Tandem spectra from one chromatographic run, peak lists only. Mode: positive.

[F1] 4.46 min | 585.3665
mz = [81.0677,103.0714,218.1477,223.0533,237.1033,245.1110,275.1897,279.2474,297.1339,298.1206,312.1989,367.7981,470.3236,493.9985,513.2524,531.3271,536.6727,549.8326,576.7980,582.1390,583.2477,585.3632];
I = [7,5,9,7,7,8,6,8,11,12,9,5,11,6,6,6,9,10,7,5,15,100];

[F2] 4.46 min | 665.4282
mz = [127.0461,161.0800,173.1138,184.0740,305.1519,373.2485,383.9362,437.0798,441.7841,527.8346,539.1634,551.6411,576.0842,585.3672,622.0234,625.3127,641.1691,654.4352,662.5240,662.8768,663.9075,665.4299];
I = [8,11,6,10,10,6,8,5,16,8,6,8,10,6,14,11,7,5,8,5,12,100];

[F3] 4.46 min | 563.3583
mz = [103.0704,131.0999,133.0933,201.1335,203.1637,205.1092,311.2120,321.2101,352.8257,427.7464,460.7539,504.6630,520.7231,521.8794,537.8450,539.6436,549.3250,550.3790,552.2836,559.1102,560.9113,563.3594];
I = [15,13,12,11,9,8,11,9,13,9,10,7,9,10,10,10,14,9,11,7,10,100];

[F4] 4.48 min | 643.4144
mz = [89.0601,135.0907,161.1257,176.9559,177.1091,264.1982,284.8237,313.1184,361.8356,392.3197,413.7792,475.5771,509.4127,511.3659,555.0831,568.6836,588.7096,598.7766,607.3733,620.1041,641.4475,643.4070];
I = [11,18,12,12,12,10,12,12,11,11,15,11,11,15,14,16,12,16,19,10,15,100];

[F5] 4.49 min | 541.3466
mz = [91.0635,161.0654,191.1230,205.1432,265.8060,291.2350,303.9461,317.0674,319.2398,327.7336,427.8017,452.0225,498.1050,504.7435,510.9915,519.7546,521.2771,527.8525,538.3276,541.3469];
I = [8,7,5,20,10,12,6,11,11,7,6,5,8,8,11,7,8,15,24,100];

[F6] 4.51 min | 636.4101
mz = [87.0798,150.0997,153.0507,226.1752,230.1508,246.1559,267.1637,298.9724,339.2724,389.0797,398.8441,455.1077,458.7209,506.0844,510.0168,536.9059,539.8503,540.1373,559.2764,578.6702,633.9294,636.4050];
I = [13,11,13,13,19,12,18,12,11,11,16,15,13,14,12,12,12,12,11,13,12,100];

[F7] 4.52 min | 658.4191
mz = [90.9779,150.0665,161.1204,162.1217,229.9618,254.1541,436.7892,439.0320,444.8053,479.2058,487.9806,517.2912,543.2928,547.3419,575.4086,578.3552,586.6119,617.1642,621.0562,627.0204,656.4279,658.4136];
I = [9,8,11,9,11,7,13,10,8,8,11,7,7,10,7,8,7,8,7,8,7,100];

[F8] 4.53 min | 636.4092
mz = [89.0361,131.0914,159.9929,165.0950,235.1548,292.1605,297.7331,354.8167,406.4941,423.2353,483.0317,542.6013,554.9056,562.8521,566.1133,575.2553,576.2709,584.3589,610.0320,634.4377,634.8594,636.4069];
I = [10,10,8,11,8,11,8,10,9,13,7,9,8,9,8,8,9,12,13,10,12,100];

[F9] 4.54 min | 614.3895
mz = [159.1389,162.1253,169.0451,212.0865,273.1932,287.1929,329.1649,351.2371,440.8100,455.2225,476.2040,486.1452,489.2646,514.8470,536.9418,565.0265,584.2727,599.2568,611.9191,612.4296,612.7255,614.3928];
I = [10,17,9,10,14,10,10,10,12,13,9,10,9,12,11,9,9,15,18,19,11,100];

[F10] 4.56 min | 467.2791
mz = [143.0866,183.1165,189.1644,190.1546,194.9410,223.1222,235.9628,283.1844,287.2370,327.1434,329.1972,330.7620,375.7480,377.7660,386.7730,408.0945,429.3240,447.1863,449.2680,451.8152,465.2496,467.2842];
I = [6,5,7,4,13,7,4,6,5,4,4,5,5,6,7,8,5,5,7,7,6,100];

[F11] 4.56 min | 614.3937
mz = [101.0580,174.1275,199.0903,297.1676,299.1371,315.1380,315.1814,328.8345,423.7751,430.7696,443.0668,457.1957,480.2016,493.4803,537.0463,539.7192,555.0950,584.3809,584.5292,594.3081,611.3748,614.3884];
I = [7,12,7,7,8,10,7,7,8,7,7,7,7,8,7,13,7,9,7,8,7,100];

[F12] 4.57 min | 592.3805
mz = [133.9292,147.1198,159.1135,184.0748,229.8145,232.8129,271.8553,277.0153,301.1519,315.1927,337.2722,345.1335,346.9160,361.8410,374.1254,443.1627,502.1278,512.6937,527.6426,555.8351,568.2270,592.3768];
I = [10,11,11,9,12,9,8,10,19,9,9,9,10,11,10,8,12,10,11,11,10,100];

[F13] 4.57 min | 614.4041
mz = [87.0440,101.0662,133.0849,136.0836,160.0586,185.9003,220.9125,309.1660,337.2929,355.1793,419.2594,445.3427,450.8381,454.4692,492.6563,495.0942,522.1694,587.2818,590.8885,611.9015,612.0518,612.3255];
I = [83,55,83,70,92,53,70,66,57,60,53,66,64,72,60,62,55,70,53,100,81,55];

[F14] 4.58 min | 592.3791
mz = [86.0975,155.1440,157.1240,166.0920,179.1183,191.1303,227.0596,256.9635,266.1927,288.6843,371.2405,387.3275,468.7816,471.1351,532.9629,533.9996,545.6270,568.0306,571.3321,576.3164,589.4136,592.3809];
I = [6,5,6,6,6,5,5,8,7,9,8,5,5,5,8,7,6,9,6,7,5,100];

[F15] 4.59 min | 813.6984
mz = [90.9761,132.0818,136.0771,183.9169,184.0757,185.0769,185.1653,204.9644,209.1017,240.1347,259.0551,275.1703,329.0160,355.7729,391.9577,604.5789,619.7733,685.8404,766.1494,809.8820,810.6094,811.5188];
I = [3,3,3,3,100,10,3,4,4,4,5,3,3,4,3,4,4,3,4,4,4,8];

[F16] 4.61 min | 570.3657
mz = [87.0442,104.0784,133.0852,147.0992,149.1307,201.8758,219.1642,244.1633,264.2835,281.0891,284.8066,309.1616,360.7880,362.1771,393.1099,431.8329,519.3397,521.2877,526.7783,563.0937,564.7365,570.3638];
I = [10,9,16,9,10,12,12,14,13,8,8,8,8,10,9,9,12,8,8,9,9,100];

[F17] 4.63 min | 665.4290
mz = [81.8707,133.0858,145.0844,149.0044,158.9728,177.1075,203.1746,223.1448,292.0552,353.2979,355.8339,438.7549,446.8181,459.1938,465.2647,537.3678,560.0137,576.7551,620.1503,622.0208,628.8936,665.4247];
I = [7,12,7,6,7,7,7,8,7,6,6,9,5,6,6,6,7,7,6,6,7,100];

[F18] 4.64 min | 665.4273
mz = [89.0573,185.1679,223.1559,232.1339,237.1566,254.8248,264.8477,304.9603,316.2314,336.2318,381.1469,424.2632,446.8689,495.7311,521.2595,586.2390,621.9390,625.1984,638.8795,641.3056,663.5262,665.4280];
I = [4,5,5,7,7,5,5,5,5,6,5,5,5,8,5,7,5,6,9,8,5,100];

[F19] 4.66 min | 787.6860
mz = [86.0937,184.0755,186.0751,230.1501,238.8789,252.1449,259.1569,326.1670,361.2400,392.2021,509.2324,538.8081,631.6118,687.5809,706.3874,711.9109,763.8990,770.8998,778.0939,784.4597,784.4974,785.6490];
I = [4,100,3,4,3,5,3,4,3,4,4,4,4,4,3,3,4,4,7,3,3,4];

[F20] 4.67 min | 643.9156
mz = [89.0586,119.9536,131.1105,186.1260,205.1579,208.1249,244.1683,284.1554,300.7596,331.1536,449.2681,460.9950,464.7051,469.3230,484.9472,502.1224,521.0966,525.2906,553.5906,606.4379,641.3898,643.9219];
I = [21,31,23,16,26,18,22,23,20,16,15,18,20,18,14,17,19,22,15,18,17,100];

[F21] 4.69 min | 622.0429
mz = [155.0986,177.9945,203.1405,212.0551,226.1683,233.1539,243.9406,245.9392,267.9363,288.9812,310.9385,331.9507,361.2780,415.9723,439.3509,455.9871,477.9906,492.7697,540.0106,558.0380,559.5123,620.4218];
I = [67,48,57,55,63,49,52,49,51,51,71,52,68,69,48,83,76,53,100,57,52,80];

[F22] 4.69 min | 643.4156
mz = [171.1087,194.1221,203.0524,227.1209,277.0368,332.1001,385.0097,393.8907,431.9876,441.1691,442.0153,477.2939,497.3624,547.3108,552.7634,553.8647,574.7483,575.6320,596.0331,625.2699,640.9400,643.4086];
I = [10,9,7,7,8,7,7,11,8,10,7,7,8,10,6,8,8,8,7,7,7,100];

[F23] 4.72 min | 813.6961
mz = [159.1412,184.0747,185.0782,214.0824,228.9976,230.0019,288.8718,290.0372,362.1305,434.2250,477.2197,533.9238,584.2901,605.8961,621.7451,671.0370,782.0047,785.4738,793.0259,810.5062,810.6578,811.5673];
I = [3,100,19,3,3,3,3,2,2,3,3,4,4,3,3,2,4,4,3,6,5,2];

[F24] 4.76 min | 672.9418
mz = [101.0991,123.1173,133.0867,148.0893,184.0815,229.0982,292.8465,302.1940,422.3419,462.6889,466.3225,468.7908,482.4347,554.2561,559.3478,568.7330,594.7693,604.1300,625.0343,651.9253,661.4484,672.9355];
I = [20,18,30,16,17,20,16,15,22,15,19,18,17,18,15,19,18,15,19,24,15,100];

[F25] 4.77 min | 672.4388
mz = [116.0858,145.0992,145.1222,147.8074,160.1427,188.1023,209.8961,245.0427,245.1584,246.1483,288.1879,305.9484,349.7527,398.9072,422.7096,504.1526,563.0818,611.8359,627.4512,628.2960,670.0688,672.4343];
I = [9,7,8,9,9,7,7,7,13,7,14,8,8,10,9,8,8,8,8,10,10,100];

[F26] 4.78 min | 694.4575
mz = [147.1018,208.1361,213.1404,357.1410,382.8565,385.2391,441.0380,443.2372,450.6828,464.2749,517.2962,525.2389,546.3432,595.6961,603.4584,633.8918,651.7305,686.8434,691.9500,692.4654,692.9437,694.4480];
I = [27,56,50,33,61,30,31,36,41,32,28,27,34,35,27,28,27,36,40,32,34,100];

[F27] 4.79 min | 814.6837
mz = [124.9967,184.0742,185.0797,762.9922,769.1511,795.6567,810.6550,812.0305,814.6872];
I = [2,100,7,2,4,2,2,3,15];

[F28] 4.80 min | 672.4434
mz = [115.9545,121.0988,131.0723,288.1152,295.0579,332.9577,359.7314,404.2489,415.7207,528.2770,531.1378,534.2697,537.3391,553.7965,583.0731,609.6021,627.8906,632.7821,667.4338,669.4241,670.4604,672.4385];
I = [12,11,10,10,10,7,8,11,7,9,10,8,13,16,9,8,10,11,10,18,9,100];

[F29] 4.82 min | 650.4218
mz = [83.0199,131.0716,131.1071,147.1017,205.0477,215.1546,224.9896,288.8984,299.1423,307.1527,323.2523,337.1770,453.0469,459.2303,468.2548,536.3315,544.6324,571.2744,603.0792,604.3748,647.9378,650.4193];
I = [10,9,8,25,12,13,7,9,11,7,7,18,8,11,8,11,11,10,9,11,10,100];

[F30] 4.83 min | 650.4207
mz = [103.0740,133.0851,158.9831,187.1212,213.1102,261.0961,282.2103,389.7818,402.7681,403.2270,437.0813,444.7492,475.2549,516.6984,525.6757,548.6305,574.3326,577.9569,578.0660,605.0529,647.4064,650.4189];
I = [6,9,9,8,7,5,5,9,7,10,9,10,7,7,6,7,9,8,6,7,9,100];

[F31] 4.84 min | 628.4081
mz = [112.0267,117.0901,131.0685,159.1422,194.9478,205.1288,298.9101,330.1234,368.3307,374.1986,391.8387,416.0359,444.4236,499.3699,513.0318,541.2904,563.3517,581.7499,589.2189,625.3417,625.9449,628.4133];
I = [11,8,7,7,8,7,8,10,11,8,10,7,9,7,7,8,10,7,7,7,7,100];

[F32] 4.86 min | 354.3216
mz = [75.0241,77.0037,93.0384,95.0161,101.0306,115.9645,118.0765,121.0703,129.0819,131.0909,135.0867,147.0848,295.2834,313.2946,314.2965,327.1940,331.2644,331.3058,332.3050,333.3043,352.3550,354.3210];
I = [9,5,5,11,5,6,5,6,5,14,7,20,6,45,10,5,5,100,36,5,4,51];

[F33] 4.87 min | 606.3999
mz = [117.0896,130.0937,159.1373,184.0752,184.1446,226.1100,229.1461,239.1775,253.1015,293.9870,349.1437,407.2664,410.7416,424.2527,447.2142,520.6436,569.3401,569.3989,578.6160,583.0326,604.3961,606.3958];
I = [7,7,7,12,9,7,11,8,12,8,7,7,9,7,10,8,8,9,7,7,7,100];

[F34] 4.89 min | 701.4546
mz = [107.9708,159.1384,191.1248,196.9902,219.1609,248.1879,285.8214,338.2049,460.3278,461.7996,483.0703,505.2744,596.6394,615.4701,630.2604,641.1561,643.9957,645.0189,687.9865,692.6836,692.8490,701.4571];
I = [10,11,11,8,9,13,10,9,14,8,8,9,8,9,9,9,15,9,12,10,8,100];

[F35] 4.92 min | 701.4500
mz = [123.1172,146.8618,184.0737,227.9811,244.9262,280.2372,292.2005,293.7846,317.2198,335.2234,449.2192,510.1877,569.6110,582.0047,588.2067,614.9885,627.7020,638.2283,638.6463,655.3922,698.4989,701.4544];
I = [17,8,48,9,14,8,11,13,12,12,12,9,12,9,11,11,10,10,8,9,10,100];

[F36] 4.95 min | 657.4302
mz = [153.9386,184.0763,193.1094,213.1067,215.1585,221.1517,263.1898,267.1017,347.2553,409.2513,415.2919,522.7457,542.4167,552.1998,561.2156,570.6402,617.1945,619.1066,636.2278,654.9246,655.2548,657.4359];
I = [22,31,27,15,18,26,23,18,16,20,23,17,23,16,23,16,22,18,16,45,19,100];

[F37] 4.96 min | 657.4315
mz = [103.0765,148.0029,237.1623,286.8091,297.8576,343.2106,360.7849,365.2566,416.7040,453.3066,491.3841,523.8481,534.3188,556.8838,565.9236,591.9622,597.0539,615.1346,617.1871,618.6771,654.9410,657.4254];
I = [12,12,17,14,10,14,12,9,10,11,21,15,10,14,23,16,10,10,17,14,10,100];

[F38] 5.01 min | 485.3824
mz = [119.0861,120.9693,143.0874,159.1144,163.8708,199.1197,204.0195,231.1092,263.2413,264.2120,274.2260,281.2506,282.8377,283.0595,307.2658,346.2418,391.8468,403.3532,424.3560,449.3678,465.3499,482.3629];
I = [67,32,21,21,26,31,23,23,73,27,29,44,26,26,46,26,32,31,29,23,25,100];

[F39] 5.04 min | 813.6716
mz = [184.0743,185.0777,811.6554];
I = [100,6,2];

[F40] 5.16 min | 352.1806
mz = [131.0961,153.0236,166.0596,168.0391,170.9962,183.0061,185.0102,189.0102,195.0701,198.9993,199.0312,203.0256,205.0188,241.0677,245.0732,254.0750,269.1094,309.1335,311.1556,329.1645,331.1647,331.3023];
I = [13,18,12,12,17,12,52,16,11,16,23,25,19,16,16,11,16,18,100,27,22,26];

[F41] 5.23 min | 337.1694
mz = [138.0506,149.0118,149.0929,155.0149,170.9951,178.0052,179.0391,181.0488,184.9858,185.0117,189.0102,190.1612,191.0005,195.0546,199.0278,200.9938,213.0222,233.0825,236.1073,239.0593,335.1556,337.1693];
I = [10,11,9,17,10,9,9,10,10,23,17,10,10,9,10,9,14,10,10,41,20,100];

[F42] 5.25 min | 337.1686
mz = [143.0013,157.0189,165.0235,170.9945,174.9897,184.9840,185.0160,185.0462,189.0080,195.0685,197.0180,201.0056,213.0372,221.0916,225.0431,239.0598,240.0611,241.0640,253.0800,333.1364,335.1520,337.1694];
I = [4,4,7,11,6,5,10,5,9,6,5,5,4,9,15,11,4,5,5,7,14,100];

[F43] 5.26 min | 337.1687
mz = [167.0381,170.9956,174.9914,181.0520,182.9965,183.0325,185.0123,189.0076,191.0006,199.0010,199.0282,203.0243,205.0166,205.0356,225.0468,226.0397,227.0428,229.0483,239.0577,253.0765,335.1629,337.1683];
I = [15,25,11,14,11,14,30,7,11,14,14,19,10,7,22,11,11,10,14,10,13,100];

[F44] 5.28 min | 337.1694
mz = [154.9654,170.9959,174.9874,181.0547,185.0093,186.0158,189.0045,193.0600,199.0020,203.0219,205.0113,207.0326,213.0391,225.0425,229.0349,230.0434,239.0578,243.0570,253.0685,267.0850,335.1576,337.1680];
I = [7,21,11,17,19,8,23,6,21,29,7,7,11,26,8,6,19,8,7,10,12,100];

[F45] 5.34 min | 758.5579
mz = [184.0743,185.0798,445.3270,758.5673];
I = [100,8,2,41];

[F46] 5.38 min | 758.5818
mz = [184.0744,185.0784,756.4193,758.5710];
I = [100,7,3,38];

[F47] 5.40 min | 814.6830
mz = [184.0746,185.0794,814.6938];
I = [100,6,11];

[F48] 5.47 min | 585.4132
mz = [177.1564,243.0487,269.1447,279.1219,283.2071,299.1471,300.7535,311.0894,337.2368,339.2478,361.2347,362.2336,363.2311,391.2009,391.3116,432.3756,527.1703,565.3819,566.3774,583.2618,583.3773,585.4133];
I = [4,4,6,6,4,5,5,4,4,11,100,17,4,4,5,5,5,8,6,8,7,55];

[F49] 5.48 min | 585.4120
mz = [287.1606,297.1190,361.2339,362.2381,363.2372,565.3906,582.3795,583.2507,583.3912,585.4113];
I = [2,4,100,15,3,3,2,4,11,73];

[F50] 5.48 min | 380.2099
mz = [170.9957,174.9927,185.0111,189.0128,195.0807,199.0001,199.0270,203.0235,213.0461,219.0345,221.0795,243.0661,255.0951,335.1561,337.1709,339.1259,339.1830,340.1850,341.1772,357.1935,358.1999,359.1921];
I = [20,12,46,19,10,11,29,23,17,15,20,10,10,16,22,11,100,19,39,58,14,16];

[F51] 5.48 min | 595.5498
mz = [177.1286,193.1565,247.2430,325.2575,373.1819,388.2048,391.1970,392.1994,394.1537,433.3717,539.4412,557.4579,577.5384,578.5436,579.5471,583.8584,592.3524,592.4307,592.4728,593.3970,593.5650,595.5476];
I = [2,2,2,4,5,2,7,4,2,2,3,3,12,6,5,1,1,2,2,2,2,100];

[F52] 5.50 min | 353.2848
mz = [77.0039,85.0654,95.0146,131.0898,147.0792,199.0662,199.1851,209.1060,219.0123,251.2661,253.1479,263.1234,266.2584,275.1273,307.1165,312.1605,313.2903,331.3052,332.3004,349.3221,350.3221,351.2598];
I = [23,8,9,11,8,13,8,11,11,9,13,9,6,8,9,8,55,100,15,9,10,8];

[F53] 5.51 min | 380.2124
mz = [156.9813,167.0376,170.9961,174.9935,184.9919,185.0108,189.0051,195.0703,199.0000,199.0268,209.0827,213.0158,225.0997,227.0638,237.1187,241.0772,337.1700,339.1879,341.1844,357.1960,358.2014,359.1885];
I = [24,25,33,24,30,43,39,26,60,41,28,22,25,29,22,21,21,100,44,98,23,63];

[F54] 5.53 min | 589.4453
mz = [175.0029,294.1390,305.2453,337.2349,339.2540,340.2550,361.2386,362.2387,363.1839,363.2530,384.3002,390.3056,449.2950,466.0899,551.3178,557.4531,586.4157,587.2954,587.4188,587.4824,587.5497,589.4432];
I = [2,3,3,3,15,11,5,11,2,2,2,2,4,3,4,2,24,2,8,5,100,37];

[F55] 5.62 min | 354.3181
mz = [75.0227,77.0052,85.0675,99.0625,101.0440,111.0624,111.1165,113.0790,117.0740,121.0667,127.0943,139.1210,184.8928,230.1293,249.9979,274.0714,313.2950,331.3035,331.8318,332.2978,333.3062,348.8445];
I = [11,22,8,8,13,8,14,13,12,7,11,9,7,9,7,7,14,100,7,15,7,7];

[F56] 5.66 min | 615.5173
mz = [121.1002,185.0116,211.1725,263.2349,267.0028,281.2439,290.0224,296.2398,297.2418,299.2658,316.1460,319.1141,335.2206,339.2562,351.1831,395.2226,449.3539,471.1126,576.3045,577.3316,599.4703,613.4498];
I = [23,27,27,49,27,66,26,26,60,32,34,23,38,23,25,30,40,29,26,52,33,100];

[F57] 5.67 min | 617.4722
mz = [135.1142,151.1084,263.2375,299.2608,319.2224,337.2365,339.2578,351.9639,477.9749,480.3126,496.3658,533.3318,559.3237,561.4812,577.3295,583.2725,597.4382,613.4662,614.4464,615.4626,615.5800,617.4724];
I = [4,5,4,18,4,14,8,5,4,4,5,4,4,5,5,4,5,4,5,76,4,100];

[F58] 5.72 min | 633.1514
mz = [194.9371,208.0258,223.0588,299.0800,348.2604,362.9411,371.1115,373.0966,374.0991,375.0788,377.1951,381.0254,417.9059,433.3898,440.3936,448.1124,490.3609,567.3409,613.3751,629.3601,631.4471,633.1487];
I = [3,4,3,5,3,4,3,10,4,3,4,4,4,3,4,7,3,4,4,4,10,100];

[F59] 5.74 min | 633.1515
mz = [100.0344,137.1369,151.0479,175.1496,191.0037,208.8932,225.0552,284.0700,297.0852,312.2787,355.0717,357.0677,359.0235,373.1032,431.1071,447.1165,498.7814,499.3813,503.3066,550.3404,630.0698,633.1515];
I = [4,5,5,5,5,5,5,9,6,6,6,14,6,23,6,5,6,5,6,5,6,100];

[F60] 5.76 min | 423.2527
mz = [158.9960,167.0363,173.0095,183.0516,184.9883,204.1912,223.0985,237.1177,341.2037,342.2025,343.1989,359.2101,361.2038,377.2293,379.2100,381.3351,382.2360,395.2395,396.2368,400.2235,402.2366,403.3792];
I = [23,13,14,24,19,13,31,14,23,20,47,100,13,30,29,15,13,13,16,15,20,13];

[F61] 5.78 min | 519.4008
mz = [184.8900,207.1765,209.1553,213.0158,223.1700,239.1628,240.1669,241.1724,241.8298,295.2263,303.2264,303.2741,377.2675,391.3360,431.0308,459.1501,470.1142,499.2890,501.4001,504.3041,517.3923,519.4029];
I = [10,6,11,7,6,100,11,11,7,7,21,11,11,5,7,7,5,6,5,7,19,94];

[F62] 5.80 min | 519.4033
mz = [129.0550,175.1547,183.9902,239.1630,241.1706,279.2352,289.2593,303.2293,349.3126,377.2582,469.4052,477.4127,485.3053,485.4109,487.4247,497.0400,503.4226,504.4496,505.4338,516.4270,517.3909,519.4038];
I = [5,5,5,84,6,5,7,32,9,8,7,4,4,6,5,6,5,5,7,4,12,100];

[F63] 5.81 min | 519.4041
mz = [83.0813,161.1003,184.0726,238.0849,239.1630,257.1709,260.0790,267.9379,301.9705,303.2354,357.2749,377.3465,390.2209,431.1390,443.3822,500.1620,503.4048,504.4329,505.4315,517.3041,517.3821,519.4030];
I = [6,6,6,6,84,6,6,7,6,22,7,6,5,7,7,6,7,7,18,7,12,100];

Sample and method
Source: Homo sapiens
Acquired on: maXis
Preparation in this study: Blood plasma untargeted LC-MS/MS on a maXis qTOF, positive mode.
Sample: clinical group: before antibiotics; treatment: probe drugs (omeprazole, dextromethorphan, caffeine, midazolam); method: LC-MS/MS positive mode maXis; material: blood plasma; time: 000 min after dosing
Title: INN - Drug Metabolism Blood
